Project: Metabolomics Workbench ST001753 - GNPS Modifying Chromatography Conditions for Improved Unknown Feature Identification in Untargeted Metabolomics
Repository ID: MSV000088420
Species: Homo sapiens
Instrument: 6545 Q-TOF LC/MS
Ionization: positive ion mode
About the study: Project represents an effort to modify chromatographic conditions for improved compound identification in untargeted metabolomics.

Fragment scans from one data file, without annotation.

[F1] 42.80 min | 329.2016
72.0799 (59), 99.0380 (60), 119.0849 (75), 165.0639 (83), 169.1017 (92), 171.0063 (69), 177.0917 (58), 183.9851 (66), 193.0809 (70), 211.0841 (61), 252.1012 (83), 255.1140 (100), 261.8781 (62), 280.8366 (60), 284.1345 (67), 285.1641 (79), 299.1855 (67), 329.2029 (61)

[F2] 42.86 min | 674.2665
105.0658 (10), 175.1490 (15), 293.1823 (12), 305.0492 (16), 306.0475 (18), 327.2316 (19), 359.2037 (50), 382.0740 (15), 404.0168 (16), 480.2181 (55), 481.2207 (19), 498.2310 (100), 499.2247 (13), 551.2762 (14), 611.0319 (9), 650.5659 (17), 656.2528 (11), 674.2663 (55)

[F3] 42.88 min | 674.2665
70.0652 (19), 84.0454 (7), 219.0620 (9), 271.1960 (10), 272.2097 (11), 305.0482 (10), 306.0493 (14), 325.2094 (16), 327.2258 (8), 331.1812 (10), 359.2021 (20), 403.0126 (12), 460.0417 (10), 480.2207 (32), 498.2318 (100), 499.2312 (15), 519.0861 (10), 674.2617 (26)

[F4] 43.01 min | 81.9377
41.0372 (21), 42.0425 (100), 42.0662 (8), 54.0415 (97), 54.0688 (5), 55.9343 (92), 67.0391 (6), 78.0407 (58), 80.0556 (51)

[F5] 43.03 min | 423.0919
124.1109 (10), 135.0801 (12), 175.1075 (8), 193.1225 (10), 241.0062 (9), 253.0635 (12), 253.1891 (12), 309.1761 (9), 311.1861 (10), 325.1244 (22), 333.2039 (8), 340.0720 (8), 343.1327 (100), 385.0225 (9), 390.2233 (8), 391.1337 (11), 391.1489 (8), 423.0880 (8)

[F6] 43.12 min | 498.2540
43.0196 (15), 70.0664 (10), 100.1106 (9), 131.0701 (18), 155.9707 (12), 237.1108 (13), 323.0441 (10), 323.1705 (9), 354.2820 (42), 355.2720 (15), 372.2855 (41), 376.9420 (9), 400.2806 (16), 418.2960 (16), 452.2450 (100), 453.2426 (12), 480.1722 (16), 498.2501 (72)

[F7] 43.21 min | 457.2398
46.0651 (5), 79.0542 (5), 86.0977 (4), 149.0921 (5), 151.0738 (5), 187.1420 (20), 211.0925 (6), 215.1392 (15), 231.1125 (4), 231.1359 (7), 264.1300 (8), 269.1220 (5), 281.1107 (11), 281.1695 (100), 282.1742 (9), 292.1084 (6), 349.1942 (4), 351.8055 (6)

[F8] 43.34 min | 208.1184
53.0218 (12), 55.0534 (16), 57.0712 (37), 97.0994 (18), 100.9274 (12), 118.9212 (12), 121.0825 (14), 127.9566 (8), 131.0682 (11), 134.0683 (19), 143.8570 (13), 148.0840 (11), 151.0746 (5), 160.9206 (4), 162.1327 (11), 166.0865 (5), 167.0898 (100), 193.0490 (11)

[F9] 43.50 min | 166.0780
42.0415 (8), 67.0567 (2), 77.9440 (16), 82.0638 (6), 83.9297 (4), 84.0819 (8), 95.0498 (8), 97.9678 (10), 101.1145 (5), 106.0638 (13), 116.0542 (8), 120.0831 (17), 120.1233 (1), 151.1137 (10), 163.0540 (6), 166.0760 (100)

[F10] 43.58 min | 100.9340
44.0504 (7), 55.0546 (11), 55.9348 (18), 72.9372 (100)

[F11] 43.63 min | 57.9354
42.0342 (11), 42.0428 (8), 43.0428 (6), 44.0496 (1), 55.9341 (2), 57.9354 (100)

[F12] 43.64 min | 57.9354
40.0172 (1), 41.0378 (2), 42.0339 (12), 43.0421 (5), 55.9338 (1), 57.9351 (100)

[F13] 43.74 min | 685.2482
56.0490 (5), 155.0767 (4), 183.0603 (4), 215.1416 (5), 295.1071 (5), 307.1310 (5), 430.0896 (5), 483.1997 (8), 515.2221 (7), 561.9553 (7), 562.2911 (6), 581.5583 (5), 619.4937 (7), 624.0806 (4), 624.7675 (6), 653.2139 (6), 655.2935 (4), 685.2466 (100)

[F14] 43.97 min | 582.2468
70.0652 (33), 86.0965 (30), 129.1021 (37), 130.0984 (26), 171.1104 (25), 226.0985 (22), 257.1559 (23), 452.2152 (29), 466.1649 (25), 509.2131 (22), 524.2509 (33), 528.9507 (22), 529.2330 (22), 562.2869 (26), 565.2598 (20), 568.2336 (20), 570.2952 (27), 582.2478 (100)

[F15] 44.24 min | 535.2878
123.1182 (8), 159.0901 (8), 193.9174 (9), 199.0195 (100), 217.0313 (11), 234.9390 (8), 283.2030 (10), 341.0144 (16), 359.2129 (9), 359.2521 (12), 415.0314 (10), 418.9837 (8), 438.9535 (8), 452.7309 (11), 475.6516 (8), 481.6924 (8), 503.0719 (9), 535.2870 (88)

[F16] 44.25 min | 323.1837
73.0623 (15), 93.0698 (13), 101.0578 (8), 108.0414 (10), 133.9800 (11), 138.9662 (8), 156.1003 (9), 159.1187 (8), 166.9965 (12), 185.0948 (100), 239.0354 (53), 261.0196 (10), 277.1876 (13), 281.0554 (10), 305.1703 (9), 306.0632 (9), 306.1653 (9), 323.1842 (19)

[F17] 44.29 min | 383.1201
71.0857 (4), 74.0952 (7), 124.9368 (14), 142.9478 (100), 163.1139 (6), 203.1261 (3), 235.1257 (5), 241.0333 (6), 258.1079 (9), 285.1423 (11), 295.1410 (7), 321.1169 (4), 327.0907 (3), 345.1032 (6), 364.9701 (4), 365.1530 (4), 366.0926 (3), 383.1197 (10)

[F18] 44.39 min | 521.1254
73.0477 (14), 167.0828 (21), 225.1701 (12), 235.0616 (48), 236.0657 (12), 237.0651 (31), 264.2672 (17), 279.0549 (20), 280.0540 (13), 291.0402 (27), 291.1035 (14), 293.0370 (22), 345.2364 (16), 438.9496 (18), 490.3110 (14), 502.4991 (16), 503.2412 (18), 521.1210 (100)

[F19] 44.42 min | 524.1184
163.0741 (6), 185.0944 (4), 223.0965 (3), 235.0398 (16), 241.0787 (24), 251.0340 (5), 268.0378 (4), 285.0693 (100), 377.1169 (3), 419.1252 (4), 421.1078 (15), 463.1172 (7), 464.0995 (4), 465.0980 (62), 481.1266 (3), 507.1081 (13)

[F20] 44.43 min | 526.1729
102.0910 (13), 163.0748 (11), 167.0840 (11), 235.0396 (11), 236.0440 (11), 241.0791 (27), 242.0820 (19), 253.0360 (9), 285.0696 (93), 286.0732 (80), 287.0648 (32), 350.2309 (100), 378.1221 (6), 422.1113 (17), 464.1237 (16), 466.1011 (91), 467.1025 (8), 508.1099 (14)

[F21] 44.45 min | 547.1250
70.0656 (4), 245.0746 (4), 273.0152 (5), 289.1013 (5), 307.0508 (100), 307.1151 (6), 308.0543 (4), 325.0121 (5), 372.2117 (14), 503.1104 (16)

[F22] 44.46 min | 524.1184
163.0748 (6), 181.0854 (3), 223.0946 (5), 235.0392 (14), 241.0792 (27), 285.0691 (100), 421.1076 (15), 463.1191 (7), 464.1050 (4), 465.0978 (48), 507.1084 (8)

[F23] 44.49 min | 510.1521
76.0407 (4), 163.0415 (8), 164.0411 (4), 167.0840 (20), 185.0983 (5), 235.0628 (100), 236.0669 (52), 279.0533 (19), 280.0536 (21), 309.0532 (3), 448.1387 (4), 450.9568 (3), 458.1471 (4), 466.1575 (28), 475.2228 (7), 492.1317 (9), 492.2622 (6), 493.1586 (4)

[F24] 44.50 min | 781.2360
301.0336 (9), 453.1523 (18), 497.1426 (24), 498.1487 (3), 541.1331 (100), 542.1362 (12), 686.5471 (3), 699.5781 (3), 768.0708 (3), 781.2267 (3)

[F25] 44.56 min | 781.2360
64.9771 (5), 118.1186 (4), 143.1175 (4), 255.0339 (5), 301.0302 (8), 453.1546 (40), 497.1448 (21), 526.1341 (6), 541.1333 (100), 542.1415 (9), 547.2217 (3), 551.1528 (7), 688.6041 (6)

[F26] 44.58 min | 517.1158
83.0855 (7), 93.0684 (9), 165.0918 (16), 251.0337 (17), 252.0392 (7), 253.0135 (18), 263.0858 (24), 277.1396 (100), 295.0236 (12), 302.1236 (10), 349.0163 (10), 387.1151 (8), 411.1199 (12), 429.1329 (62), 430.1442 (7), 431.1119 (8), 457.0867 (7), 485.1444 (8)

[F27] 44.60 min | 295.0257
43.0176 (5), 120.9751 (4), 159.1142 (4), 168.1024 (3), 168.9761 (5), 173.0070 (4), 175.0959 (4), 178.9761 (8), 185.0958 (8), 190.0158 (4), 191.0141 (100), 192.0180 (6), 209.0237 (19), 219.0364 (5), 221.1476 (4), 227.1418 (3), 233.0969 (4), 253.0131 (25)

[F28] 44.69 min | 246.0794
41.0388 (26), 56.9651 (18), 81.0007 (16), 81.9521 (16), 85.9369 (17), 88.0740 (15), 105.0013 (97), 106.0873 (16), 119.0168 (14), 123.9830 (100), 124.9908 (16), 133.0318 (53), 143.8582 (15), 146.9889 (18), 157.0327 (17), 159.0473 (67), 172.8601 (14), 205.0521 (80)

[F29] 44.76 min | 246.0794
40.9703 (72), 67.0545 (36), 79.0530 (28), 104.9987 (29), 120.0520 (28), 123.9818 (100), 135.0468 (30), 145.0334 (32), 155.8994 (24), 156.8661 (25), 159.0472 (54), 171.8522 (35), 172.8547 (57), 174.0934 (52), 182.1019 (42), 187.0410 (38), 205.0556 (46), 228.2281 (29)

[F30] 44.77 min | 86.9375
42.9660 (84), 44.0140 (78), 44.0497 (65), 53.9399 (50), 56.9421 (17), 57.0577 (42), 57.9317 (76), 69.9349 (100), 69.9667 (4), 70.9417 (75)

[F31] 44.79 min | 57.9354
41.0393 (4), 42.0338 (13), 43.0420 (13), 56.0485 (3), 57.9353 (100)

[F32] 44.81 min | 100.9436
44.0500 (5), 55.0547 (11), 55.9347 (32), 72.9371 (100)

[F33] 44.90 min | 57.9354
42.0343 (24), 43.0422 (2), 57.9350 (100)

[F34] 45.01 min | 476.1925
89.0587 (14), 158.9079 (8), 197.1324 (9), 202.9569 (9), 213.0019 (12), 215.0675 (27), 290.1290 (9), 300.1574 (100), 301.1591 (28), 305.2111 (12), 306.1156 (9), 313.0289 (8), 391.0907 (8), 396.2917 (10), 440.2453 (10), 443.7950 (8), 456.0716 (8), 476.1966 (12)

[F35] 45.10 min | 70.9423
42.3198 (13), 43.0178 (38), 43.0542 (26), 44.0444 (6), 45.0330 (25), 53.9403 (100), 54.1092 (4), 56.0490 (38), 70.9416 (32)

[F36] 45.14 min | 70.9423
41.0396 (46), 43.0169 (6), 43.0545 (16), 44.0509 (34), 53.9396 (55), 55.9339 (28), 70.9418 (100)

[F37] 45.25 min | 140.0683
41.0401 (6), 51.9404 (13), 52.9481 (7), 52.9996 (5), 53.0382 (8), 54.9474 (98), 57.0693 (4), 57.9345 (14), 67.0546 (5), 83.9298 (100), 95.9732 (14), 96.0766 (5), 98.9347 (11), 98.9617 (6)

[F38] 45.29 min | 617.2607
59.0484 (14), 104.0548 (25), 110.9771 (18), 123.0507 (12), 174.0894 (13), 291.1331 (26), 297.1161 (14), 299.1361 (30), 301.1129 (22), 303.1299 (30), 399.1660 (12), 409.6544 (12), 432.1144 (14), 539.1025 (15), 581.2295 (14), 584.2715 (26), 599.2473 (100), 600.2506 (32)

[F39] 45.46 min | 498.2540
115.9599 (9), 141.0165 (8), 148.0748 (20), 175.1130 (7), 215.1454 (7), 232.1232 (7), 251.1761 (15), 273.1212 (9), 287.1969 (27), 291.0620 (7), 316.1613 (7), 319.1246 (7), 333.1439 (100), 345.1399 (8), 364.8561 (7), 407.2316 (7), 480.1802 (10), 480.2086 (9)

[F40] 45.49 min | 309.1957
56.0498 (90), 93.0681 (55), 119.0482 (54), 137.0918 (59), 163.0336 (60), 165.1226 (81), 167.0298 (67), 173.1306 (64), 177.0859 (63), 181.1023 (56), 208.0824 (66), 219.0816 (80), 229.0662 (53), 231.0465 (56), 245.1483 (58), 245.1873 (59), 247.1625 (100), 263.1353 (64)

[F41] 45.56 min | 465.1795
70.0636 (6), 109.0620 (8), 110.0732 (11), 111.0798 (6), 123.0801 (9), 172.1111 (11), 173.1140 (38), 174.1151 (7), 198.0116 (8), 215.1203 (9), 271.2039 (11), 289.1403 (100), 335.1814 (10), 370.2005 (7), 385.1556 (7), 391.1448 (6), 408.2266 (8), 448.1935 (13)

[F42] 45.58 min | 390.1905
85.0624 (20), 135.0815 (34), 137.0954 (19), 179.0830 (13), 223.1714 (13), 224.1005 (17), 250.0267 (25), 293.7960 (14), 294.0843 (11), 300.0656 (22), 319.2243 (23), 321.0661 (11), 336.2190 (12), 337.2200 (13), 349.1468 (26), 352.1143 (22), 362.2121 (30), 390.1931 (100)

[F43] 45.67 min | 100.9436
55.0546 (18), 55.9347 (38), 72.0807 (3), 72.9373 (100)

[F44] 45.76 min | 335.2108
79.0524 (33), 81.0338 (35), 83.0473 (36), 95.0834 (31), 109.1013 (52), 123.0813 (30), 135.0802 (30), 140.9090 (33), 174.0657 (29), 197.1303 (26), 203.1033 (33), 209.1307 (40), 240.0861 (35), 253.1905 (36), 255.2072 (33), 277.1774 (37), 299.1956 (28), 335.2155 (100)

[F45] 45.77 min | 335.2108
43.0188 (50), 55.0551 (57), 59.0138 (45), 81.0696 (61), 93.0684 (58), 97.0633 (37), 119.0839 (34), 121.1018 (39), 144.0857 (48), 184.1098 (38), 205.0487 (39), 209.1557 (34), 219.1386 (49), 229.0932 (45), 235.1306 (35), 253.1930 (57), 289.1393 (36), 335.2136 (100)

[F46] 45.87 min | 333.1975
81.0686 (27), 93.0674 (27), 95.0473 (31), 121.1008 (39), 136.0715 (21), 137.0926 (22), 145.0630 (33), 151.0718 (21), 160.0897 (38), 198.0096 (25), 201.0552 (21), 219.0974 (24), 228.0888 (27), 269.1091 (20), 283.1035 (30), 287.1989 (26), 315.1956 (23), 333.1974 (100)

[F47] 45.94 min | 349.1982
57.0700 (11), 59.0113 (12), 71.0127 (13), 76.9974 (13), 91.0559 (18), 101.0603 (13), 122.0661 (13), 161.0943 (12), 163.0760 (11), 173.1290 (12), 197.0583 (16), 205.0511 (11), 205.1202 (14), 239.1393 (15), 243.2082 (12), 331.1644 (12), 331.2267 (13), 349.1967 (100)

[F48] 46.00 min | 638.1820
70.0655 (18), 73.0841 (8), 86.0951 (9), 104.1081 (6), 307.9607 (9), 353.0587 (6), 484.3076 (6), 511.5515 (7), 519.8822 (9), 561.1931 (7), 566.1633 (8), 584.8030 (11), 594.1870 (13), 620.1622 (18), 621.1741 (13), 623.1441 (7), 631.6541 (10), 638.1801 (100)

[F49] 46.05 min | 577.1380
70.0636 (46), 86.0953 (51), 97.0656 (57), 102.0905 (42), 155.0815 (42), 283.1670 (49), 355.0965 (51), 392.6584 (45), 397.1065 (69), 401.0992 (50), 409.1064 (53), 410.1674 (33), 481.1633 (35), 495.1049 (96), 513.1197 (100), 514.1204 (47), 517.1050 (38), 545.1839 (33)

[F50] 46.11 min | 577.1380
70.0631 (65), 72.0818 (100), 125.0962 (42), 128.9855 (52), 317.0416 (48), 318.7911 (72), 329.1494 (41), 345.0641 (54), 357.1187 (36), 383.1483 (84), 421.1707 (54), 427.1265 (55), 440.8359 (80), 455.1094 (46), 466.9718 (59), 504.1440 (37), 544.6775 (76), 561.7337 (39)

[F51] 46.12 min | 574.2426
142.9379 (100), 207.0996 (10), 216.9908 (6), 287.1065 (6), 305.0829 (5), 347.0727 (7), 354.2322 (5), 380.1880 (5), 395.1239 (8), 397.2553 (4), 427.1092 (4), 429.0896 (4), 454.2876 (56), 455.2967 (4), 476.2661 (21), 542.2574 (8), 556.2698 (5), 574.2404 (29)

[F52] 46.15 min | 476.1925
89.0037 (8), 112.0760 (20), 130.0471 (6), 133.0840 (7), 140.1058 (10), 171.0994 (8), 197.1138 (5), 215.0686 (15), 216.1414 (7), 240.1474 (9), 257.0735 (5), 300.1565 (100), 301.1089 (7), 301.1716 (15), 426.0026 (7), 431.2302 (6), 440.9645 (5), 458.2520 (9)

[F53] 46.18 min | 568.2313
64.0152 (37), 64.9757 (24), 117.9585 (22), 184.0719 (60), 276.1228 (24), 285.1186 (30), 361.0658 (30), 372.0758 (28), 391.1947 (24), 404.0018 (26), 452.2436 (100), 453.2467 (29), 468.1984 (35), 470.2202 (36), 470.2617 (21), 471.2994 (23), 550.2110 (82), 568.2393 (56)

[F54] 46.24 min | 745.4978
219.1082 (31), 274.1833 (27), 284.1956 (49), 290.1454 (25), 383.3009 (50), 397.2760 (49), 420.2239 (27), 465.3423 (26), 468.3170 (28), 471.2881 (24), 499.7974 (25), 510.3607 (71), 553.4103 (27), 573.1682 (28), 581.3984 (97), 615.3772 (48), 728.4702 (100), 745.4897 (45)

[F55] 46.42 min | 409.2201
60.0445 (97), 91.0539 (69), 123.0419 (57), 145.1007 (93), 194.0237 (76), 211.1340 (52), 235.1306 (77), 236.1085 (59), 291.1645 (78), 294.2002 (61), 300.1884 (64), 307.0756 (62), 327.1573 (66), 332.1217 (100), 341.8038 (54), 349.1595 (88), 357.1433 (81), 391.2172 (69)

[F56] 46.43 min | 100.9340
44.0503 (4), 55.0547 (11), 55.9351 (35), 72.9374 (100)

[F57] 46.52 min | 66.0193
56.9620 (100)

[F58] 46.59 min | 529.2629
72.0797 (8), 102.0563 (9), 206.1121 (7), 219.1333 (11), 261.1409 (12), 264.1820 (7), 301.1103 (10), 301.1804 (6), 317.1996 (8), 321.1330 (7), 335.2060 (6), 353.2282 (100), 354.2333 (7), 402.2434 (8), 457.1268 (6), 463.0390 (8), 481.2029 (8), 495.0379 (7)

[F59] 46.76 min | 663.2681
213.0827 (9), 231.0713 (7), 289.1174 (9), 292.0725 (8), 302.1184 (9), 349.0053 (6), 358.0858 (9), 405.1036 (15), 407.1126 (6), 434.9161 (7), 493.2275 (7), 513.1912 (6), 528.1962 (21), 540.1758 (7), 631.2389 (100), 632.2324 (21), 632.2729 (9), 659.5270 (9)

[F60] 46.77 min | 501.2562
86.0954 (22), 100.1100 (19), 115.0779 (20), 141.0090 (31), 151.0737 (69), 152.0761 (50), 163.0750 (84), 183.0565 (19), 191.0999 (21), 192.1094 (18), 197.0729 (24), 251.1556 (26), 289.1777 (63), 290.1798 (100), 305.0821 (24), 325.1993 (25), 335.0994 (22), 356.1902 (19)

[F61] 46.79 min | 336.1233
57.0331 (98), 69.0712 (67), 72.0859 (86), 98.0670 (67), 113.0621 (72), 159.0600 (45), 162.1322 (64), 179.1056 (56), 202.1030 (49), 228.9032 (48), 236.1595 (52), 243.1714 (100), 247.0619 (54), 248.0537 (67), 249.0014 (43), 287.2137 (47), 288.1176 (48), 296.0806 (46)

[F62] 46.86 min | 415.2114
40.9999 (37), 79.0520 (30), 80.9939 (66), 83.0848 (30), 205.0066 (51), 217.0811 (51), 217.1129 (41), 232.0052 (52), 261.1090 (36), 286.1478 (34), 291.1950 (32), 301.1819 (42), 336.1961 (40), 338.8262 (35), 362.2614 (31), 368.8015 (37), 397.1544 (100), 397.1929 (87)

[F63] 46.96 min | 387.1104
83.0843 (19), 134.1164 (15), 142.9384 (10), 144.9567 (17), 168.9541 (13), 174.9669 (100), 189.0518 (13), 202.9624 (16), 211.0755 (11), 212.9438 (12), 223.1660 (11), 230.9550 (50), 251.1401 (13), 253.0875 (25), 281.0800 (17), 314.3156 (10), 322.9516 (14), 369.2451 (18)

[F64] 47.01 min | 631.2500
55.0175 (22), 143.1169 (20), 171.1109 (23), 172.0757 (35), 189.1031 (20), 210.1090 (25), 215.0771 (32), 250.0679 (22), 255.1081 (21), 299.1364 (100), 301.1162 (23), 315.1296 (56), 317.1103 (41), 329.1459 (21), 427.1554 (23), 499.2319 (24), 612.6768 (21), 613.2571 (30)

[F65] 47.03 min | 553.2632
69.0344 (12), 81.0686 (12), 139.0710 (9), 174.0813 (17), 234.9428 (10), 254.1490 (11), 278.1257 (9), 295.1465 (8), 305.1010 (9), 306.2180 (7), 319.0949 (7), 377.2268 (100), 424.2398 (7), 442.8039 (9), 467.8977 (9), 533.1087 (8), 547.2450 (8), 553.2603 (54)

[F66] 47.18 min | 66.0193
40.0265 (100), 40.1993 (9), 51.9443 (4), 56.9632 (10), 57.0803 (15)

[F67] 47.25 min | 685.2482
70.0655 (6), 227.1265 (5), 281.1552 (4), 331.1811 (4), 407.2645 (6), 432.1602 (4), 481.1122 (4), 510.1828 (4), 520.1066 (7), 540.2648 (11), 578.2641 (8), 585.9509 (4), 605.7833 (7), 612.1372 (10), 642.3416 (5), 653.2186 (100), 654.2216 (16), 685.2456 (52)

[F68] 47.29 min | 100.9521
44.0507 (13), 55.0547 (8), 55.9347 (29), 56.9426 (4), 56.9647 (3), 72.0814 (4), 72.9374 (100)

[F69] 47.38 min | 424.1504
89.0593 (18), 161.1037 (11), 163.0176 (16), 211.1415 (9), 231.0070 (11), 238.0386 (14), 242.1280 (9), 245.1561 (13), 249.1770 (10), 271.0714 (16), 321.1216 (12), 337.9279 (12), 347.1250 (20), 352.1259 (13), 353.2446 (11), 393.2134 (10), 406.1341 (13), 424.1488 (100)

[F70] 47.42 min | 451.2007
46.0665 (17), 55.0194 (17), 90.0890 (11), 181.0820 (17), 184.0690 (8), 189.1617 (10), 199.0222 (13), 210.9484 (8), 217.0299 (11), 220.1757 (11), 257.1512 (14), 275.1614 (100), 328.1917 (16), 333.2104 (11), 394.1927 (9), 423.2091 (20), 431.0205 (9), 433.2526 (9)

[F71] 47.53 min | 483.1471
140.0804 (7), 167.0502 (6), 233.0263 (14), 243.0783 (5), 291.1153 (7), 307.1806 (7), 329.2318 (6), 337.1778 (5), 347.9914 (8), 350.1169 (6), 402.9325 (7), 406.1499 (5), 436.1757 (8), 439.1467 (6), 464.9620 (5), 465.1354 (17), 465.3067 (8), 483.1440 (100)

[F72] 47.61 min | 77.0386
46.9830 (24), 50.0103 (17), 51.0185 (100), 55.9287 (7)

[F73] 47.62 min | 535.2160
100.1071 (3), 130.0233 (3), 321.1198 (4), 341.1624 (10), 359.1745 (100), 360.1779 (8), 410.2667 (3), 447.2585 (4), 459.5038 (3)

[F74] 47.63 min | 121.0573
51.0184 (11), 52.0140 (8), 67.0241 (24), 77.0332 (100), 79.0482 (3), 91.0484 (60), 93.0637 (20), 94.0342 (96), 106.0588 (8)
